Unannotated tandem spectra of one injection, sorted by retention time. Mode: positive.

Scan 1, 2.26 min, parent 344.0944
strong (>30%): 112.0573 147.0614 190.0669
medium (5-30%): 285.1007
weak (<5%): 95.0302 113.0597 119.0673 152.0507

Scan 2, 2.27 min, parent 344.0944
strong (>30%): 112.0573 147.0619 190.0670
medium (5-30%): 95.0308 120.0499 285.1027
weak (<5%): 113.0598 119.0662 132.0525

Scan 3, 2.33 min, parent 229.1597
strong (>30%): 86.1042 116.0768
medium (5-30%): 69.0781 70.0735
weak (<5%): 87.1057

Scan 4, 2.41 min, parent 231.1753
strong (>30%): 72.0888 86.1040 116.0770
medium (5-30%): 70.0741 73.0939 132.1079
weak (<5%): 117.0789 144.0875 185.0748

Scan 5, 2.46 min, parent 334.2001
strong (>30%): 130.0923 175.1131
medium (5-30%): 74.0682 84.0526 86.0694 86.1041 102.0627 110.0771 112.0826 113.0788 128.0764 131.0941 132.1078 136.0789 157.0840 157.1015 163.0795 173.0983 181.0658 185.0977 197.1323 203.1074 215.1429 232.1123 233.1519 243.1407 291.0188
weak (<5%): 140.0745

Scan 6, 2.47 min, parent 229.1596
strong (>30%): 70.0733 86.1039 116.0771
medium (5-30%): 72.0892 117.0803 123.0499 149.0656
weak (<5%): 121.0715

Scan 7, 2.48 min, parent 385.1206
strong (>30%): 112.0572 147.0613 190.0670
medium (5-30%): 120.0504 144.0718 191.0704 224.0533 242.0593
weak (<5%): 110.0790 113.0618 119.0670 122.0300 152.0549

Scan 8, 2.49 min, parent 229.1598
strong (>30%): 70.0734 86.1042 116.0772
medium (5-30%): 72.0896 123.0505 149.0645
weak (<5%): 117.0799

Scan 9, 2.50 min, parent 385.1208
strong (>30%): 112.0577 147.0611 190.0659
medium (5-30%): 84.0872 96.0512 110.0777 119.0668 120.0508 148.0643 191.0710 242.0634 245.0382 258.0326 263.1039 323.1040
weak (<5%): 70.0742 144.0720 187.1138 224.0461

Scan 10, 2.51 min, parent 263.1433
strong (>30%): 137.0656 170.0652 188.0760
medium (5-30%): 70.0741 84.0876 107.0577 118.0734 142.0712 144.0857 145.0329 145.0819 171.0684 177.0616 194.0211 197.0446 202.1497 212.0288 214.0410 230.0388 234.9583 240.0232 244.9414 248.0466 258.0343
weak (<5%): 86.1037 115.0611 143.0754 259.0396

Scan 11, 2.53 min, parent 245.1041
strong (>30%): 202.0772 215.0846 217.1010 230.1090
medium (5-30%): 129.0757 130.0694 144.0849 156.0865 173.0862 182.0701 189.1065 203.0828 214.0759 216.0927 218.1081 231.1114 245.1037
weak (<5%): 149.0671 162.0630

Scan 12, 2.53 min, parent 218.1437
strong (>30%): 144.0868
medium (5-30%): 84.0869 130.0724 143.0776 145.0906 154.1283 155.0668 172.1391

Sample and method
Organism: Mus musculus
MS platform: impact
Sample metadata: extract: 50% methanol; latitude and longitude as deposited: 32.84 N, 117.26 W; method: LC-MS C18 positive ESI, maXis Impact; infection phase: post; material: feces; health: Chagas disease (infected); time: day 14 post-infection; treatment: Trypanosoma cruzi infection (CL+Luc)
